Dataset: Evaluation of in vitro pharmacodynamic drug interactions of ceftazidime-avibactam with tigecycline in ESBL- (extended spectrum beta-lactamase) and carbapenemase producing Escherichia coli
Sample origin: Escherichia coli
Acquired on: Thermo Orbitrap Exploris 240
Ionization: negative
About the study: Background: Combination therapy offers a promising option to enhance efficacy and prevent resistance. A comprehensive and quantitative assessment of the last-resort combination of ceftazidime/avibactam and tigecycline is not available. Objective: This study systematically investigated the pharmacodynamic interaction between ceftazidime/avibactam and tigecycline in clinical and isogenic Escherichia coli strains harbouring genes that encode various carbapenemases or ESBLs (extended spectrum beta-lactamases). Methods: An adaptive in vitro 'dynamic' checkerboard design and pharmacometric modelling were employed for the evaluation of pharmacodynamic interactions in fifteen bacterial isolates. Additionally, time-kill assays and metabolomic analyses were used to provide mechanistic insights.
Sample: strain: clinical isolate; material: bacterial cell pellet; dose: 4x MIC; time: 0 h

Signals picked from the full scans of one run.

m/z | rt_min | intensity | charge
147.0431 | 11.49 | 1.4e5 | -
227.9607 | 11.49 | 1.3e5 | -
814.1714 | 11.49 | 1.2e5 | 1
205.9949 | 11.49 | 9.9e4 | -
78.9591 | 11.49 | 8.3e4 | -
169.9738 | 11.49 | 7.4e4 | -
251.9882 | 11.49 | 7.2e4 | -
245.9712 | 11.50 | 1.3e6 | 1
183.9709 | 11.50 | 1.2e6 | 1
102.0561 | 11.50 | 7.1e5 | 1
250.9880 | 11.50 | 5.2e5 | -
191.0199 | 11.50 | 3.2e5 | -
65.0146 | 11.50 | 2.4e5 | -
165.9603 | 11.50 | 1.9e5 | -
100.9337 | 11.50 | 1.5e5 | -
106.0411 | 11.50 | 1.3e5 | -
306.0404 | 11.50 | 1.2e5 | -
245.1144 | 11.50 | 1.0e5 | -
808.1184 | 11.50 | 1.0e5 | -
217.0831 | 11.50 | 9.7e4 | -
188.9845 | 11.50 | 7.6e4 | -
128.0355 | 11.51 | 1.2e6 | 1
315.0812 | 11.51 | 9.2e5 | 1
150.0594 | 11.51 | 8.6e5 | -
106.0696 | 11.51 | 4.8e5 | -
337.0633 | 11.51 | 2.7e5 | 1
331.0552 | 11.51 | 2.3e5 | 1
173.0447 | 11.51 | 2.1e5 | -
336.0720 | 11.51 | 2.1e5 | -
228.0491 | 11.51 | 1.8e5 | 1
325.1147 | 11.51 | 1.7e5 | -
353.0374 | 11.51 | 1.7e5 | -
246.9713 | 11.51 | 1.6e5 | -
184.9710 | 11.51 | 1.4e5 | -
152.0598 | 11.51 | 1.4e5 | -
233.0658 | 11.51 | 1.0e5 | -
320.0980 | 11.52 | 7.9e5 | 1
187.9843 | 11.52 | 5.4e5 | -
342.0801 | 11.52 | 2.3e5 | -
358.0542 | 11.52 | 1.3e5 | -
205.0355 | 11.52 | 8.8e4 | -
359.0452 | 11.52 | 8.6e4 | -
375.0194 | 11.52 | 7.8e4 | -
87.0088 | 11.52 | 7.5e4 | -
363.0557 | 11.52 | 7.2e4 | -
102.0383 | 11.53 | 1.2e5 | -
244.0141 | 11.53 | 8.6e4 | -
364.0621 | 11.53 | 7.8e4 | -
133.9919 | 11.53 | 7.5e4 | -
133.0144 | 11.54 | 2.9e5 | -
61.0182 | 11.55 | 2.1e6 | -
98.0248 | 11.55 | 2.5e5 | -
163.0402 | 11.56 | 4.0e5 | 1
305.0789 | 11.56 | 3.2e5 | -
310.0958 | 11.56 | 1.5e5 | -
218.9423 | 11.56 | 1.2e5 | -
176.8435 | 11.56 | 8.3e4 | -
321.0530 | 11.56 | 7.4e4 | -
132.0304 | 11.57 | 5.1e5 | 1
73.0296 | 11.57 | 4.5e5 | -
165.0195 | 11.57 | 3.7e5 | -
181.0508 | 11.57 | 1.5e5 | -
180.9910 | 11.57 | 1.4e5 | -
179.0383 | 11.57 | 1.3e5 | -
91.0554 | 11.57 | 1.1e5 | -
304.9793 | 11.57 | 9.4e4 | -
327.0611 | 11.57 | 8.2e4 | -
260.0077 | 11.57 | 7.5e4 | -
135.0405 | 11.58 | 3.0e5 | -
91.0506 | 11.58 | 2.8e5 | -
61.0181 | 11.60 | 2.1e6 | -
132.0304 | 11.61 | 5.6e5 | 1
89.0245 | 11.61 | 3.6e5 | -
235.9691 | 11.61 | 2.3e5 | -
145.9827 | 11.61 | 1.0e5 | -
237.9530 | 11.61 | 9.0e4 | -
311.0507 | 11.61 | 8.7e4 | -
103.0038 | 11.61 | 7.5e4 | -
134.8950 | 11.62 | 2.2e6 | -
295.0767 | 11.62 | 5.7e5 | -
136.8918 | 11.63 | 6.7e5 | -
116.9287 | 11.63 | 4.9e5 | -
251.9847 | 11.63 | 1.5e5 | -
134.8948 | 11.64 | 2.1e6 | -
236.9530 | 11.64 | 5.9e5 | 1
221.0214 | 11.64 | 4.9e5 | -
195.9060 | 11.64 | 3.2e5 | -
132.9004 | 11.64 | 1.1e5 | -
240.0289 | 11.64 | 9.2e4 | -
218.0469 | 11.64 | 9.1e4 | -
137.8920 | 11.64 | 7.4e4 | -
192.9116 | 11.65 | 1.2e5 | -
73.0296 | 11.66 | 4.7e5 | -
146.9661 | 11.66 | 4.1e5 | -
155.0019 | 11.70 | 5.1e5 | -
116.9287 | 11.72 | 5.8e5 | -
231.0988 | 11.73 | 1.2e6 | 1
345.0109 | 11.73 | 1.2e5 | 1
235.9537 | 11.74 | 1.1e5 | -
239.0675 | 11.74 | 7.6e4 | 1
